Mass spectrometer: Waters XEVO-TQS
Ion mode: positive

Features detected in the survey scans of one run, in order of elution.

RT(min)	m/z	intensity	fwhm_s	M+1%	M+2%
3.53	341.413	2.5e6	49	-	-
3.53	145.323	1.4e6	35	-	-
3.59	421.944	1.8e6	115	-	-
3.59	233.928	1.4e6	33	-	-
3.59	254.798	1.2e6	33	-	-
3.59	163.505	9.0e5	33	-	-
3.64	339.877	1.9e6	90	-	-
3.64	255.054	1.7e6	26	-	-
3.64	279.381	1.6e6	26	-	-
3.64	138.728	1.5e6	30	-	-
3.64	421.688	1.4e6	55	-	-
3.64	369.964	1.2e6	45	-	-
3.69	341.861	2.6e6	71	-	-
3.69	422.072	2.3e6	49	-	-
3.69	339.813	1.5e6	99	-	-
3.69	337.252	1.5e6	26	-	-
3.69	139.177	1.4e6	45	-	-
3.69	303.708	1.4e6	36	-	-
3.69	98.074	1.2e6	22	-	-
3.69	348.967	1.2e6	30	-	-
3.69	344.742	8.7e5	23	-	-
3.74	395.314	3.2e6	23	-	-
3.74	422.200	2.4e6	80	-	-
3.74	394.930	2.2e6	42	-	-
3.74	421.816	1.9e6	71	-	-
3.74	341.669	1.7e6	64	-	-
3.74	344.934	1.3e6	26	-	-
3.74	349.095	1.3e6	20	-	-
3.74	149.868	1.1e6	20	-	-
3.74	167.090	1.1e6	36	-	-
3.74	149.996	1.1e6	30	-	-
3.80	394.802	2.7e6	30	-	-
3.80	395.250	2.2e6	74	-	-
3.80	395.378	2.0e6	121	-	-
3.80	395.186	1.9e6	109	-	-
3.80	361.322	1.7e6	61	-	-
3.80	422.392	1.7e6	115	-	-
3.80	136.104	1.3e6	55	-	-
3.80	358.377	1.3e6	39	-	-
3.80	305.308	1.3e6	71	-	-
3.80	269.074	1.3e6	58	-	-
3.80	136.040	1.3e6	33	-	-
3.80	235.848	1.1e6	26	-	-
3.80	272.211	1.1e6	61	-	-
3.80	343.846	9.1e5	36	-	-
3.87	150.317	2.4e6	39	-	-
3.87	341.925	2.0e6	71	-	-
3.87	422.008	1.7e6	33	-	-
3.87	422.328	1.4e6	49	-	-
3.87	466.305	1.1e6	20	-	-
3.87	343.398	8.0e5	23	-	-
3.92	358.441	2.9e6	58	-	-
3.92	343.526	2.3e6	30	-	-
3.92	394.738	2.1e6	55	-	-
3.92	272.019	2.0e6	30	-	-
3.92	344.102	1.5e6	23	-	-
3.92	235.720	1.4e6	52	-	-
3.92	356.777	1.3e6	63	-	-
3.92	385.904	1.3e6	13	-	-
3.92	359.274	9.0e5	23	-	-
3.97	340.133	1.5e6	44	-	-
3.97	254.734	1.2e6	25	-	-
4.03	342.117	2.0e6	93	-	-
4.03	394.994	1.9e6	74	-	-
4.03	366.827	1.1e6	35	-	-
4.03	182.712	1.0e6	39	-	-
4.08	341.349	1.4e6	64	-	-
4.08	233.672	1.4e6	39	-	-
4.08	162.417	1.3e6	41	-	-
4.08	182.071	1.1e6	51	-	-
4.08	272.275	1.1e6	28	-	-
4.13	146.795	2.2e6	68	-	-
4.13	157.807	1.7e6	16	-	-
4.13	146.667	1.4e6	79	-	-
4.13	118.817	1.3e6	25	-	-
4.13	271.571	1.2e6	55	-	-
4.13	326.754	8.1e5	22	-	-
4.18	270.354	1.4e6	66	-	-
4.18	252.429	1.2e6	63	-	-
4.18	251.341	1.1e6	36	-	-
4.18	356.393	1.0e6	22	-	-
4.18	236.104	1.0e6	32	-	-
4.24	422.264	2.6e6	61	-	-
4.24	343.718	1.2e6	22	-	-
4.24	163.569	1.1e6	25	-	-
4.24	233.800	1.1e6	28	-	-
4.29	356.457	1.4e6	33	-	-
4.29	199.869	1.3e6	28	-	-
4.29	465.985	1.2e6	44	-	-
4.29	255.246	1.1e6	28	-	-
4.29	235.592	9.6e5	44	-	-
4.34	343.974	1.4e6	22	-	-
4.34	358.441	1.2e6	47	-	-
4.34	150.060	1.0e6	32	-	-
4.40	340.069	2.2e6	38	-	-
4.40	157.743	1.5e6	54	-	-
4.40	356.649	1.5e6	19	-	-
4.40	341.605	1.4e6	70	-	-
4.40	183.096	1.0e6	13	-	-
4.45	149.932	1.7e6	51	-	-
4.45	157.679	1.1e6	28	-	-
4.45	199.037	1.0e6	54	-	-
4.50	428.985	1.3e6	47	-	-
4.50	198.909	1.2e6	25	-	-
4.50	180.279	1.1e6	32	-	-
4.50	254.798	9.3e5	22	-	-
4.50	139.241	7.4e5	32	-	-
4.50	157.871	7.1e5	25	-	-
4.55	342.053	2.6e6	52	-	-
4.55	343.590	1.4e6	28	-	-
4.55	198.973	1.1e6	47	-	-
4.55	305.116	9.3e5	22	-	-
4.55	198.781	7.2e5	28	-	-
4.61	421.752	1.4e6	92	-	-
4.61	149.868	1.2e6	28	-	-
4.61	344.038	9.7e5	19	-	-
4.61	235.784	6.7e5	25	-	-
4.66	340.005	1.5e6	93	-	-
4.66	358.377	1.1e6	25	-	-
4.66	235.976	1.0e6	28	-	-
4.66	336.676	8.5e5	22	-	-
4.71	233.864	1.3e6	28	-	-
4.71	182.968	1.0e6	32	-	-
4.71	179.831	8.9e5	32	-	-
4.71	235.528	6.5e5	35	-	-
4.76	182.199	1.1e6	25	-	-
4.76	233.608	1.1e6	38	-	-
4.76	146.603	1.0e6	35	-	-
4.76	280.149	9.4e5	28	-	-
4.76	343.462	9.4e5	22	-	-
4.82	278.613	1.3e6	79	-	-
4.82	366.763	9.5e5	32	-	-
4.82	356.713	9.4e5	54	-	-
4.82	271.699	7.9e5	41	-	-
4.87	343.718	1.5e6	32	-	-
4.87	341.413	1.1e6	28	-	-
4.87	356.585	6.6e5	25	-	-
4.92	279.381	1.3e6	16	-	-
4.92	199.869	1.0e6	28	-	-
4.92	343.590	9.1e5	25	-	-
4.92	269.202	7.7e5	35	-	-
4.92	250.381	7.5e5	16	-	-
4.98	235.912	1.3e6	85	-	-
4.98	255.054	1.2e6	82	-	-
4.98	342.181	1.1e6	32	-	-
4.98	359.914	1.0e6	25	-	-
4.98	165.874	6.5e5	16	-	-
4.98	343.206	5.7e5	19	-	-
5.03	179.447	1.5e6	73	-	-
5.03	359.274	1.2e6	44	-	-
5.03	166.130	1.1e6	47	-	-
5.03	180.279	1.1e6	16	-	-
5.03	200.253	7.2e5	13	-	-
5.08	118.945	1.8e6	57	-	-
5.08	360.746	1.5e6	19	-	-
5.08	233.672	1.0e6	44	-	-
5.08	395.442	9.6e5	63	-	-
5.13	147.051	1.2e6	47	-	-
5.13	370.028	9.9e5	25	-	-
5.19	119.329	1.2e6	32	-	-
5.19	493.190	9.0e5	35	-	-
5.24	165.938	1.1e6	38	-	-
5.29	165.170	4.0e6	32	-	-
5.29	124.387	1.3e6	70	-	-
5.29	182.968	1.2e6	63	-	-
5.29	184.056	1.2e6	44	-	-
5.29	118.817	7.7e5	32	-	-
5.34	124.067	3.5e6	63	-	-
5.34	164.978	3.3e6	70	-	-
5.34	182.840	1.4e6	35	-	-
5.34	167.154	1.2e6	25	-	-
5.34	360.874	1.1e6	16	-	-
5.34	165.874	9.1e5	25	-	-
5.40	165.234	4.3e6	41	-	-
5.40	141.930	1.6e6	13	-	-
5.40	165.426	1.4e6	35	-	-
5.40	183.224	1.4e6	35	-	-
5.40	167.026	1.3e6	54	-	-
5.40	164.337	1.2e6	85	-	-
5.40	141.738	9.3e5	22	-	-
5.40	119.073	8.4e5	28	-	-
5.40	166.194	7.9e5	22	-	-
5.40	234.056	7.7e5	35	-	-
5.40	123.043	6.2e5	28	-	-
5.45	164.914	3.8e6	47	-	-
5.45	164.850	3.7e6	47	-	-
5.45	123.875	3.0e6	44	-	-
5.45	164.786	3.0e6	44	-	-
5.45	164.658	2.8e6	57	-	-
5.45	165.362	2.5e6	32	-	-
5.45	166.770	1.2e6	25	-	-
5.45	142.122	1.0e6	32	-	-
5.45	166.962	1.0e6	51	-	-
5.45	167.090	8.0e5	25	-	-
5.45	235.784	7.3e5	16	-	-
5.50	165.106	3.2e6	47	-	-
5.50	164.722	3.0e6	25	-	-
5.50	184.184	1.6e6	19	-	-
5.50	123.619	1.5e6	63	-	-
5.50	147.179	1.2e6	35	-	-
5.50	395.314	1.1e6	22	-	-
5.50	118.753	8.7e5	35	-	-
5.56	182.904	1.4e6	44	-	-
5.56	166.002	1.2e6	25	-	-
5.56	118.881	9.0e5	25	-	-
5.61	165.746	1.3e6	54	-	-
5.61	341.797	9.7e5	22	-	-
5.66	180.087	1.4e6	41	-	-
5.71	124.003	2.3e6	66	-	-
5.71	183.032	2.3e6	19	-	-
5.71	180.151	1.6e6	28	-	-
5.71	184.120	1.3e6	38	-	-
5.71	165.810	1.2e6	41	-	-
5.71	141.674	1.0e6	35	-	-
5.71	142.058	1.0e6	13	-	-
5.77	165.042	4.0e6	16	-	-
5.77	124.323	1.5e6	25	-	-
5.77	180.023	1.4e6	47	-	-
5.77	141.866	1.2e6	63	-	-
5.77	141.994	1.2e6	47	-	-
5.77	183.288	1.1e6	44	-	-
5.77	235.848	9.6e5	32	-	-
5.82	199.293	4.3e6	25	-	-
5.82	199.677	4.3e6	35	-	-
5.82	256.270	3.1e6	22	-	-
5.82	141.033	2.6e6	32	-	-
5.82	141.161	2.5e6	25	-	-
5.82	252.621	2.3e6	28	-	-
5.82	141.225	2.3e6	25	-	-
5.82	172.212	2.3e6	35	-	-
5.82	181.751	2.2e6	25	-	-
5.82	199.357	2.1e6	32	-	-
5.82	256.334	1.9e6	32	-	-
5.82	182.327	1.9e6	16	-	-
5.82	123.555	1.7e6	51	-	-
5.82	164.593	1.7e6	79	-	-
5.82	183.160	1.6e6	44	-	-
5.82	315.679	1.5e6	16	-	-
5.82	144.106	1.5e6	44	-	-
5.82	141.610	1.3e6	25	-	-
5.82	233.864	1.2e6	25	-	-
5.82	200.765	1.1e6	35	-	-
5.82	98.906	1.0e6	28	-	-
5.82	315.743	9.9e5	35	-	-
5.87	297.818	4.9e6	28	-	-
5.87	214.082	4.6e6	25	-	-
5.87	199.165	4.6e6	28	-	-
5.87	97.753	4.6e6	32	-	-
5.87	138.600	4.5e6	19	-	-
5.87	199.229	4.5e6	28	-	-
5.87	198.973	4.4e6	35	-	-
5.87	138.728	4.3e6	32	-	-
5.87	255.822	4.2e6	22	-	-
5.87	255.886	4.2e6	25	-	-
5.87	139.305	4.0e6	32	-	-
5.87	256.206	3.9e6	25	-	-
5.87	213.954	3.8e6	25	-	-
5.87	257.103	3.7e6	19	-	-
5.87	256.142	3.6e6	25	-	-
5.87	200.317	3.6e6	41	-	-
5.87	182.007	3.6e6	16	-	-
5.87	213.762	3.5e6	19	-	-
5.87	256.975	3.5e6	25	-	-
5.87	213.890	3.4e6	25	-	-
5.87	171.828	3.0e6	22	-	-
5.87	279.061	3.0e6	32	-	-
5.87	199.549	3.0e6	32	-	-
5.87	171.892	3.0e6	28	-	-
5.87	256.655	2.8e6	16	-	-
5.87	257.167	2.8e6	32	-	-
5.87	172.148	2.8e6	22	-	-
5.87	171.764	2.6e6	28	-	-
5.87	213.506	2.5e6	32	-	-
5.87	297.498	2.5e6	22	-	-
5.87	172.084	2.5e6	28	-	-
5.87	140.649	2.5e6	35	-	-
5.87	255.502	2.5e6	25	-	-
5.87	182.263	2.3e6	22	-	-
5.87	171.956	2.3e6	28	-	-
5.87	256.462	2.2e6	28	-	-
5.87	213.570	2.0e6	28	-	-
5.87	198.525	1.7e6	32	-	-
5.87	158.832	1.6e6	28	-	-
5.87	144.170	1.6e6	35	-	-
5.87	182.199	1.6e6	25	-	-
5.87	181.623	1.6e6	25	-	-
5.87	373.037	1.6e6	28	-	-
5.87	215.234	1.5e6	25	-	-
5.87	98.842	1.4e6	38	-	-
5.87	171.508	1.3e6	22	-	-
5.87	297.050	1.3e6	28	-	-
5.87	98.778	1.2e6	28	-	-
5.87	99.034	1.2e6	16	-	-
5.87	218.051	1.1e6	32	-	-
5.87	180.215	1.1e6	19	-	-
5.87	415.030	1.0e6	25	-	-
5.92	256.847	4.8e6	19	-	-
5.92	298.202	4.5e6	32	-	-
5.92	256.078	4.3e6	22	-	-
5.92	256.014	4.2e6	25	-	-
5.92	199.741	4.2e6	38	-	-
5.92	199.037	4.1e6	35	-	-
5.92	298.266	4.0e6	19	-	-
5.92	138.664	4.0e6	32	-	-
5.92	297.626	3.9e6	28	-	-
5.92	255.694	3.9e6	28	-	-
5.92	198.781	3.9e6	35	-	-
5.92	98.266	3.8e6	32	-	-
5.92	157.551	3.8e6	22	-	-
5.92	214.018	3.8e6	22	-	-
5.92	255.758	3.7e6	25	-	-
5.92	256.718	3.6e6	22	-	-
5.92	213.826	3.5e6	22	-	-
5.92	214.146	3.4e6	22	-	-
5.92	255.566	3.1e6	28	-	-
5.92	198.717	3.0e6	41	-	-
5.92	214.210	2.9e6	28	-	-
5.92	256.526	2.5e6	28	-	-
5.92	372.845	2.5e6	13	-	-
5.92	214.786	2.4e6	16	-	-
5.92	181.879	2.4e6	16	-	-
5.92	140.841	2.4e6	32	-	-
5.92	331.107	2.3e6	16	-	-
5.92	140.585	2.3e6	25	-	-
5.92	143.914	2.2e6	22	-	-
5.92	181.943	2.1e6	41	-	-
5.92	141.097	2.0e6	35	-	-
5.92	298.970	1.9e6	25	-	-
5.92	182.135	1.9e6	35	-	-
5.92	214.850	1.9e6	16	-	-
5.92	181.495	1.9e6	32	-	-
5.92	372.717	1.8e6	19	-	-
5.92	254.926	1.8e6	47	-	-
5.92	159.024	1.8e6	25	-	-
5.92	158.703	1.8e6	22	-	-
5.92	372.909	1.7e6	19	-	-
5.92	215.106	1.7e6	25	-	-
5.92	200.381	1.7e6	47	-	-
5.92	214.274	1.6e6	25	-	-
5.92	414.774	1.6e6	22	-	-
5.92	255.054	1.6e6	25	-	-
5.92	141.289	1.6e6	47	-	-
5.92	181.687	1.5e6	35	-	-
5.92	296.922	1.5e6	38	-	-
5.92	372.781	1.5e6	25	-	-
5.92	214.722	1.4e6	41	-	-
5.92	158.768	1.3e6	41	-	-
5.92	214.594	1.3e6	16	-	-
5.92	199.485	1.3e6	35	-	-
5.92	98.970	1.2e6	28	-	-
5.92	254.606	1.2e6	19	-	-
5.92	414.646	1.1e6	19	-	-
5.92	233.928	1.1e6	60	-	-
5.92	298.458	1.0e6	22	-	-
5.92	184.952	8.6e5	16	-	-
5.92	185.016	8.5e5	22	-	-
5.98	256.911	4.4e6	22	-	-
5.98	97.625	3.4e6	32	-	-
5.98	257.039	3.3e6	28	-	-
5.98	198.653	3.0e6	41	-	-
5.98	171.700	2.9e6	19	-	-
5.98	138.536	2.9e6	25	-	-
5.98	269.906	2.8e6	25	-	-
5.98	213.698	2.8e6	22	-	-
5.98	164.017	2.8e6	22	-	-
5.98	213.634	2.7e6	22	-	-
5.98	256.783	2.7e6	32	-	-
5.98	140.713	2.6e6	32	-	-
5.98	172.020	2.6e6	22	-	-
5.98	214.914	2.5e6	22	-	-
5.98	140.905	2.2e6	32	-	-
5.98	215.170	2.2e6	19	-	-
5.98	215.042	2.1e6	28	-	-
5.98	158.383	2.1e6	28	-	-
5.98	414.966	2.0e6	25	-	-
5.98	372.973	2.0e6	19	-	-
5.98	182.071	1.9e6	28	-	-
5.98	97.561	1.9e6	41	-	-
5.98	143.978	1.8e6	35	-	-
5.98	199.421	1.8e6	38	-	-
5.98	180.279	1.3e6	28	-	-
5.98	254.798	1.3e6	22	-	-
5.98	141.353	1.3e6	19	-	-
5.98	157.487	1.2e6	38	-	-
5.98	181.815	1.2e6	57	-	-
5.98	289.048	1.1e6	25	-	-
5.98	217.667	1.1e6	22	-	-
5.98	213.121	1.1e6	16	-	-
6.03	255.630	4.1e6	22	-	-
6.03	140.969	3.3e6	22	-	-
6.03	298.330	3.2e6	25	-	-
6.03	198.589	2.5e6	25	-	-
6.03	257.231	1.8e6	32	-	-
6.03	315.807	1.6e6	16	-	-
6.03	158.960	1.5e6	32	-	-
6.03	171.572	1.4e6	28	-	-
6.03	414.902	1.4e6	28	-	-
6.03	150.060	1.3e6	63	-	-
6.03	219.139	9.4e5	25	-	-
6.03	179.959	8.4e5	28	-	-
